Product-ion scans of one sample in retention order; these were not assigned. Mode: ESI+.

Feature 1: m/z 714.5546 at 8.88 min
181.0814 5
184.0736 100
185.0778 8
195.1302 4
337.2711 18
339.2885 14
340.3051 8
378.2771 14
379.2908 7
575.5404 5
577.5186 25
587.3005 5
655.4009 5
657.8699 6
666.4796 7
667.5111 5
703.5707 12
711.5426 10

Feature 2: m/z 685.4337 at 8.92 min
109.0681 3
137.1324 4
149.1300 4
184.0732 26
204.0834 3
234.1136 3
237.1841 3
253.1347 3
285.2097 3
293.1679 5
325.2651 3
381.1756 3
515.8813 3
553.3368 3
609.4057 8
629.4966 3
665.4589 3
685.4360 100

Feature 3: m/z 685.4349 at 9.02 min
184.0759 13
210.0837 3
227.1990 3
239.1307 3
299.1788 3
303.2241 2
341.1087 4
391.3196 3
473.3000 3
481.4588 2
497.2818 3
552.3224 4
553.3347 4
609.4012 7
610.4296 3
612.1932 2
665.4531 4
685.4327 100

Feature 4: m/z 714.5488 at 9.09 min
124.9988 3
151.1505 2
167.0707 4
184.0744 100
185.0803 4
215.0838 2
337.2753 3
339.2940 5
340.2913 4
378.2717 3
520.5159 3
542.4924 18
543.4893 3
577.5183 8
666.4901 15
667.4749 3
668.5080 3
703.5734 2

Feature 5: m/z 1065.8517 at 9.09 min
184.0744 37
198.0963 8
366.1430 8
516.2911 5
548.3250 7
605.5575 5
703.5723 100
703.6699 14
703.9018 9
704.5735 45
705.5701 26
725.5510 60
726.5560 32
728.5508 10
745.5867 6
838.6860 7
898.1180 6
1063.7505 6

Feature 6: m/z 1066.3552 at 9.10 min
184.0719 40
606.5525 5
667.4756 13
703.5707 100
704.5737 38
705.5833 8
725.5540 59
726.5710 26
727.5685 10
782.5526 6
784.6167 8
808.5824 12

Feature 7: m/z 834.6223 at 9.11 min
86.0992 7
146.9810 7
184.0741 100
262.0438 4
277.2286 4
361.2719 5
363.2827 5
472.3776 5
474.3641 5
651.5306 14
651.5725 7
653.5527 5
775.5672 5
776.5167 4
776.5939 12
777.5955 5
831.5240 4
831.5813 3

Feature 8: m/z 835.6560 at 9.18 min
107.0870 4
184.0735 100
185.0822 12
186.0806 6
239.1826 4
361.2770 8
362.2743 6
651.5333 19
652.5330 6
652.5931 10
653.5439 18
654.5432 4
774.5699 5
776.5755 9
777.5233 5
777.5941 6
832.5928 8
833.5772 4

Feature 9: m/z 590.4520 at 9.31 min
86.0970 16
104.1115 50
111.1281 7
125.0030 38
181.0308 13
184.0735 58
186.0732 6
187.1533 6
235.1362 8
239.0844 8
240.1000 15
266.1530 7
272.9724 10
378.7570 7
432.3536 7
587.5438 27
588.5453 19
590.4506 100

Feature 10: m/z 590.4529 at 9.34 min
104.1107 38
105.1188 5
114.0670 5
123.0848 4
125.0018 32
168.0643 4
181.0273 8
184.0747 27
185.0757 8
240.0968 6
310.3064 4
372.2299 4
438.4149 4
587.5454 29
588.3837 5
588.4338 5
588.5596 13
590.4493 100

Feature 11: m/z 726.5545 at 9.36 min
146.9813 9
184.0748 21
294.3131 7
337.2709 37
338.2811 13
339.2874 50
390.2731 6
392.2885 9
542.4893 88
543.4920 42
544.5015 5
589.5485 6
666.4822 100
667.4862 38
668.4845 7
681.4971 6
724.5216 6
726.5519 32

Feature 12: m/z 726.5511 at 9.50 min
146.9829 21
184.0731 58
265.2527 8
294.3148 9
337.2722 88
339.2870 60
363.2875 12
392.2861 12
542.4886 78
543.4949 43
544.5047 8
585.5154 13
587.5367 8
666.4815 100
667.4890 48
668.4947 10
681.4858 11
724.5132 9

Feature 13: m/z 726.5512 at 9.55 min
146.9823 12
164.0090 11
184.0734 82
185.0778 9
337.2726 71
338.2758 9
339.2883 60
340.2974 12
363.2898 14
364.2615 8
390.2752 15
392.2968 9
542.4910 83
543.4927 21
666.4826 100
667.4863 37
668.4956 9
726.5595 25

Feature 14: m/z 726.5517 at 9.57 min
120.9688 6
146.9831 19
184.0745 100
185.0767 7
307.2976 7
337.2730 40
338.2777 11
339.2879 59
340.2982 9
363.2881 14
390.2742 11
392.2910 6
542.4917 61
543.4922 21
589.5543 6
666.4826 71
667.4880 19
726.5587 9

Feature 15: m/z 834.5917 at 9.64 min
184.0747 68
185.0781 8
224.2343 8
236.2392 34
237.2400 7
254.2444 9
264.2669 55
265.2728 10
282.2766 12
361.2713 28
474.4655 18
475.4765 7
476.4793 8
492.4736 100
493.4845 27
510.4966 7
651.5344 13
816.5803 21

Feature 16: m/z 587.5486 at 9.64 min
95.0920 4
116.1136 4
151.1496 6
166.0883 4
184.0798 5
205.0417 6
241.1054 4
280.1930 6
340.3137 4
355.2050 4
384.1555 7
436.7517 7
459.3329 6
475.4770 6
481.4122 5
513.4349 7
585.4319 15
587.5446 100

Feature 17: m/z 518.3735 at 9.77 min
105.0771 3
110.1053 4
137.0923 4
182.0847 4
183.0608 3
184.0697 9
233.1550 3
249.0687 6
305.1316 38
361.1901 100
362.1952 29
417.2559 35
418.2623 6
429.3233 3
444.4345 3
457.3266 3
473.3205 11
474.3253 5

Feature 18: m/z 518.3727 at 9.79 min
155.1446 7
184.0720 6
207.1135 10
208.1332 7
249.0734 31
277.1641 7
290.2685 7
305.1290 26
349.2332 10
361.1925 100
362.1957 27
417.2524 53
418.2596 10
419.2717 7
461.2838 7
473.3180 29
474.3214 6
516.3134 6

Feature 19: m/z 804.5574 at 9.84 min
125.0010 3
146.9828 10
184.0738 100
184.1022 8
185.0759 14
186.0796 3
205.1300 3
253.0977 3
337.2840 3
361.2643 6
621.4794 7
622.4904 5
625.5165 5
745.4658 4
749.5136 6
800.6412 4
802.6674 6
804.5600 6

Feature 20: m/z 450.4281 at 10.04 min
102.0950 27
125.0828 8
180.1021 6
181.0843 5
249.1399 6
251.0513 5
311.2940 64
312.2996 19
313.3092 6
368.3503 100
369.3549 58
371.7824 5
386.3058 5
431.2351 5
448.2586 5

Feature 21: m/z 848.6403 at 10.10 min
145.0469 6
184.0738 100
224.1434 7
236.2422 10
250.2522 29
251.2596 17
264.2675 8
268.2578 8
488.4767 11
506.4933 33
507.4983 31
643.5981 7
789.5740 9
789.6520 7
791.5800 9
830.6018 9
831.5847 7
844.6298 7

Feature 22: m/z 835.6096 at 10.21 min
125.0009 8
146.0063 7
184.0741 100
184.1350 5
185.0772 9
186.0823 6
203.1105 5
207.9951 11
209.0040 8
648.5034 6
651.5372 12
652.5300 13
654.5518 5
654.6280 5
691.5984 5
747.4958 6
790.5768 7
835.6048 6

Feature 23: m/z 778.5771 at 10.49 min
120.9695 10
146.9821 17
184.0746 100
185.0774 13
361.2745 21
362.2780 10
385.2752 11
387.2890 14
389.3023 8
392.3054 9
418.3065 7
573.4850 6
597.4870 21
721.4771 18
732.5024 12
733.5140 8
735.5212 6
776.5522 9

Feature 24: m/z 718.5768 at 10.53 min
184.0733 100
185.0774 5
187.1138 2
256.2592 5
282.2784 11
300.2892 8
318.2949 4
339.2879 5
340.2880 2
378.2766 4
478.3237 2
520.5116 5
538.5140 19
539.5242 5
540.5279 4
556.5212 16
557.5109 2
718.5825 3

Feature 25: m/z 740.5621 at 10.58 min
107.0981 6
109.1031 5
153.1292 7
162.9591 3
184.0744 100
185.0368 3
186.0809 3
263.2395 7
337.2682 4
504.3451 4
537.5322 5
603.5207 10
604.5380 4
681.4830 4
682.5021 4
683.5025 8
738.5088 4
740.5627 30

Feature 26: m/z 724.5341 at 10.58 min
119.0880 10
120.9696 14
146.9843 22
164.0087 9
184.0729 100
185.0851 18
265.2794 16
337.2738 25
363.2926 13
523.4695 19
540.4738 55
541.4797 14
542.4828 18
544.5154 11
545.4789 10
664.4556 16
665.4507 10
668.5117 10

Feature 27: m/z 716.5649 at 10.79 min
146.9896 7
184.0733 100
185.0780 9
253.2661 9
264.2713 49
282.2786 8
283.2866 14
287.2034 7
296.1680 7
339.2884 18
340.2935 10
506.4907 9
507.4915 8
518.4873 23
536.4993 8
545.4472 8
577.5250 9
698.5466 10

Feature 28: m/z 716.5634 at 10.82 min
111.0514 6
120.9659 4
142.0268 4
184.0725 100
185.0764 7
186.0757 4
252.2692 5
264.2714 37
265.2715 11
267.0843 5
282.2830 5
338.2764 5
340.2932 4
379.2843 4
393.2762 4
428.3681 4
518.4815 7
536.4982 5

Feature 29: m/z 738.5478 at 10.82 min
123.0809 7
125.0141 10
164.0101 6
184.0732 100
185.0793 7
186.0806 9
279.1523 6
309.1697 10
311.2024 9
340.3497 7
364.2929 8
515.4700 6
545.4757 7
681.4858 11
682.4929 7
683.4840 6
734.5713 7
738.5495 37

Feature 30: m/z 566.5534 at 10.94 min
101.0647 8
123.0805 6
177.1345 4
206.0842 7
236.2353 4
237.2435 6
252.2672 9
264.2672 100
265.2722 29
282.2803 26
283.2786 5
284.2920 4
310.3160 5
327.3469 5
521.3245 5
548.5777 6

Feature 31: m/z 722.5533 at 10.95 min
125.0118 3
146.9802 2
184.0742 54
185.0801 4
320.2694 3
325.2657 3
337.2756 2
540.4745 6
541.4868 3
578.4952 3
583.3575 3
661.4332 3
664.4538 4
665.4553 4
681.4679 3
682.4850 3
720.6011 4
722.5538 100

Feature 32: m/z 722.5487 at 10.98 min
120.9697 1
164.0052 2
182.0164 1
184.0724 16
197.0770 1
279.1575 1
337.2735 1
388.2505 1
395.2662 1
478.3245 1
520.5033 1
541.4687 1
542.4829 1
625.5137 1
664.4673 2
720.4972 1
720.5709 1
722.5482 100

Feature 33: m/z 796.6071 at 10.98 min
86.1005 8
125.1284 6
146.9816 26
164.0134 7
184.0725 100
185.0704 14
195.0028 10
317.2867 6
361.2611 6
417.3233 5
457.2183 7
459.2273 7
487.2181 5
513.4003 5
655.5480 9
735.5120 16
736.5475 5
794.6039 9

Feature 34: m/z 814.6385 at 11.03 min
86.0929 5
125.0011 5
146.9887 4
184.0748 100
185.0802 12
207.9984 4
341.3209 5
429.1978 4
606.5529 5
628.5756 5
631.5153 4
632.5217 4
755.4887 4
807.6135 4
810.5980 7
811.5906 7
812.6115 8
814.6396 12

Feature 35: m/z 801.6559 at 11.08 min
105.1042 8
119.0877 6
139.0765 6
145.9999 6
164.0171 10
184.0744 100
341.1957 5
362.2702 5
509.2620 5
601.5178 4
602.5372 7
609.2916 6
637.5483 7
656.5953 4
721.4790 5
734.4857 6
757.5272 5
798.5094 9

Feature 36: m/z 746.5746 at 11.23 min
109.1054 6
123.1213 5
125.1355 5
184.0732 100
309.2895 4
341.2957 4
385.2679 9
397.2658 6
414.2843 4
420.2762 5
504.3447 4
603.5338 10
605.5499 37
606.5505 17
607.5508 14
703.4714 5
743.5115 4
744.5800 9

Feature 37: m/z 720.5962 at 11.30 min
124.0929 7
184.0753 100
193.1572 4
246.1605 6
278.1261 5
325.1568 4
389.2716 4
497.2789 36
498.2868 8
499.2852 5
538.5182 7
540.4683 4
577.5084 4
681.4878 11
717.5419 4
717.5933 5
718.4151 10
718.5848 8

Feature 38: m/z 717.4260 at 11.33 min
184.0744 100
185.0712 7
207.1050 6
303.2640 5
319.1889 5
364.1720 4
365.1960 4
454.3381 4
497.2849 18
498.2843 16
499.2730 5
573.5135 6
643.5660 4
654.5542 4
715.3727 4
717.4160 9

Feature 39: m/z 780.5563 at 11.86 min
110.1092 5
146.9843 21
152.1574 5
165.0005 6
184.0746 100
337.2713 6
362.2724 5
369.2036 6
387.2790 7
388.2968 6
575.5034 9
576.5130 5
597.4901 29
598.4991 8
721.4793 28
722.4865 13
743.5536 8
780.5527 39

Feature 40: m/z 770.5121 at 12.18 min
86.1023 10
111.1226 10
164.0100 60
184.0721 100
185.0761 16
185.1429 11
315.2700 10
351.1748 11
487.2239 12
611.5328 17
625.4949 14
628.5289 10
629.4855 11
727.4631 13
727.5041 15
728.4514 15
729.4816 12
768.5510 15

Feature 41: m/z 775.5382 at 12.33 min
120.9707 6
150.1744 6
164.0112 35
184.0733 100
185.0760 16
192.1437 7
195.0002 6
385.2761 7
600.5483 6
611.5461 6
633.5225 7
635.5354 6
636.5352 6
731.4952 24
732.5007 14
733.5062 12
734.5154 7
773.5285 6

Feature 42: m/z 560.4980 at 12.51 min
103.0756 6
151.1485 4
153.0502 5
182.0836 5
184.9876 6
270.3241 4
279.1513 5
309.2926 4
313.1666 6
317.2186 7
481.3254 4
487.2944 5
503.3530 4
558.1927 6
560.4965 100

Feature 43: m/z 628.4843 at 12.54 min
115.0807 9
123.0427 7
196.0739 10
209.0822 9
241.0636 6
296.1493 7
337.2469 7
356.1671 6
403.3666 8
560.4919 100
561.5065 31
573.4929 6
626.4048 7
626.4825 8

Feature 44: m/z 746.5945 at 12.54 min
105.0788 13
184.0722 100
222.1194 6
250.1511 6
266.2819 7
266.3087 12
267.2614 6
289.1396 6
323.0751 7
364.2661 9
385.2725 12
561.5137 7
603.5421 11
605.5485 43
609.5089 6
703.4583 10
704.4803 12
707.4863 8

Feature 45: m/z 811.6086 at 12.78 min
146.9828 10
175.1335 5
184.0755 100
185.0752 9
187.0948 5
208.0011 6
337.2730 5
605.5521 8
624.5119 6
626.5251 4
627.5286 6
628.5397 6
628.6028 4
751.5289 11
752.5367 8
755.4749 4
755.5239 4
807.5881 7

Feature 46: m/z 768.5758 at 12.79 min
86.0984 6
164.0081 21
165.0939 5
183.1466 5
184.0754 100
185.0815 12
233.1737 6
279.2675 9
286.1354 6
627.5302 5
628.5572 9
629.4922 5
707.4061 5
709.5201 12
725.5087 5
726.5309 8
727.4564 10
768.5802 7

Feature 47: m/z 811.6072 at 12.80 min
93.0738 7
146.9807 19
164.9938 5
184.0727 100
207.9993 10
225.0848 6
606.5518 6
627.5319 11
628.5318 5
729.5841 5
751.5336 14
755.5200 6
757.5185 5
806.5959 5
807.5532 16
808.5814 6
809.5756 5
811.6072 22

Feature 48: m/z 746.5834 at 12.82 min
97.1086 5
109.1050 6
123.1174 5
124.9997 6
145.9973 6
184.0746 100
185.0804 11
186.0847 6
308.2987 5
343.3415 5
371.2273 5
385.2673 11
394.2346 6
481.3212 5
603.5256 6
605.5518 32
606.5535 11
746.5789 6

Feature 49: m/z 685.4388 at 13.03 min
123.0424 9
149.0623 6
153.0533 6
153.0919 6
179.0661 6
207.0954 7
235.1299 5
239.1313 5
265.1630 5
277.1370 7
299.2047 4
317.2048 5
325.1616 12
325.2687 8
365.1943 6
553.3387 9
683.5181 4
685.4317 100

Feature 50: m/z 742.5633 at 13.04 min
81.0858 6
86.0990 6
95.1307 7
102.0821 8
164.9912 7
184.0744 100
198.0841 7
263.1215 7
267.2644 9
308.2923 6
406.3222 6
556.4954 7
599.4942 6
601.5201 9
603.5341 10
604.5307 22
605.5535 16
742.5612 10

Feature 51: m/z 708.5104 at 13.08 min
184.0770 23
185.0744 6
186.0803 5
421.2458 5
440.2091 7
495.2647 37
496.2729 5
497.2623 8
551.3227 81
552.3295 36
553.3282 5
607.3878 100
608.3907 50
609.3698 6
658.9854 5
663.4514 89
664.4541 48
665.4598 11

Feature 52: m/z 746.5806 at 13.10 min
97.1049 2
120.9714 2
184.0739 100
265.2526 3
267.2632 2
308.2967 3
340.2917 3
385.2741 9
464.3177 2
543.4430 2
602.5839 2
603.5415 8
604.5486 5
605.5483 39
606.5537 15
607.5671 4
651.5232 2
744.5943 4

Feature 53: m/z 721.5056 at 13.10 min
164.0176 7
184.0733 100
185.0750 12
211.0796 5
288.2135 5
291.1424 5
292.1225 5
292.1565 7
303.1481 4
551.3270 10
577.5269 7
577.6588 5
578.5153 6
607.4025 5
664.4510 6
679.4726 6
681.4830 6
685.4306 7

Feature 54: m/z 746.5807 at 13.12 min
184.0727 100
185.0774 9
240.1270 2
265.2491 3
267.2604 3
339.2809 4
385.2726 7
603.5334 5
604.5264 6
605.5460 33
606.5485 16
607.5524 6

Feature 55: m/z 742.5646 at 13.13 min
82.0770 3
125.0028 3
161.1364 3
164.0058 6
184.0734 100
277.2965 4
308.2886 3
339.2868 3
489.5443 3
495.2510 4
537.4991 3
599.4948 4
603.5271 15
604.5329 9
605.5496 28
606.5422 4
683.5013 4
742.5573 10

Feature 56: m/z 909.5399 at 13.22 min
124.0864 4
184.0692 9
247.1621 5
283.0170 100
284.0190 7
286.9939 7
305.0006 6
341.2973 3
342.3047 4
627.5386 6
628.5334 9
629.5427 16
630.5464 12
649.5235 10
650.5280 7
651.5175 4
907.5251 17
909.5388 55

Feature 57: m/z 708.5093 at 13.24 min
184.0750 63
185.0781 4
383.1523 5
439.2017 10
495.2122 2
495.2633 79
495.3436 3
496.2707 25
497.2816 4
551.3269 96
552.3251 33
553.3335 9
607.3852 100
608.3948 41
609.3973 8
663.4508 68
664.4531 32
665.4492 3

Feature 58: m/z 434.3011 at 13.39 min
154.9469 14
177.1615 19
184.0737 13
213.9575 17
213.9789 15
223.9580 24
231.9892 19
237.9893 14
256.0017 44
264.2679 100
265.1600 13
265.2709 14
274.0149 13
281.0591 11
308.1560 10
339.2265 11
355.1834 14
425.8013 27

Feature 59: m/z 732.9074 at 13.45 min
102.0568 10
175.1195 12
184.0721 14
249.1621 10
337.2751 11
338.2718 17
339.2834 25
341.2938 11
578.5803 9
589.5485 36
591.5690 13
604.9742 9
613.7383 10
632.9573 10
633.3168 9
711.0518 10
711.3591 11
732.9016 100

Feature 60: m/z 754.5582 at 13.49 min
110.0742 17
120.0840 27
167.0858 12
184.0740 13
187.1460 100
188.1482 19
215.1397 52
216.1387 15
312.1903 42
313.1892 13
361.2770 38
362.2776 16
389.3085 16
392.2993 17
611.5359 20
735.2103 12
752.3859 14
752.5531 12

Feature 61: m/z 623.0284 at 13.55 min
86.1011 33
120.0793 28
130.0860 27
169.1273 26
207.9604 29
227.1174 35
250.9327 33
379.1889 31
395.9854 41
403.4591 29
412.8352 35
422.2072 29
435.9846 30
520.2170 29
540.0101 100
543.2612 28
558.0078 56
566.9875 32

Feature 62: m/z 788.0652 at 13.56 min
120.0803 7
129.0680 9
184.0748 28
200.1023 9
201.1172 6
286.1768 9
312.1758 9
603.5337 26
604.5359 16
605.5497 100
606.5517 21
625.0930 6
687.6401 6
700.6748 6
782.4525 6
785.5776 10
785.8094 6
786.0222 8

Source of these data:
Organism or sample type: Homo sapiens
MS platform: maXis
Run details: material: sputum; method: Bruker maXis Impact II, C18 reversed-phase LC-MS/MS; extract: ethyl acetate and methanol; clinical group: cystic fibrosis
Study: Longitudinal CF Sputum Samples
Tags: Cystic Fibrosis
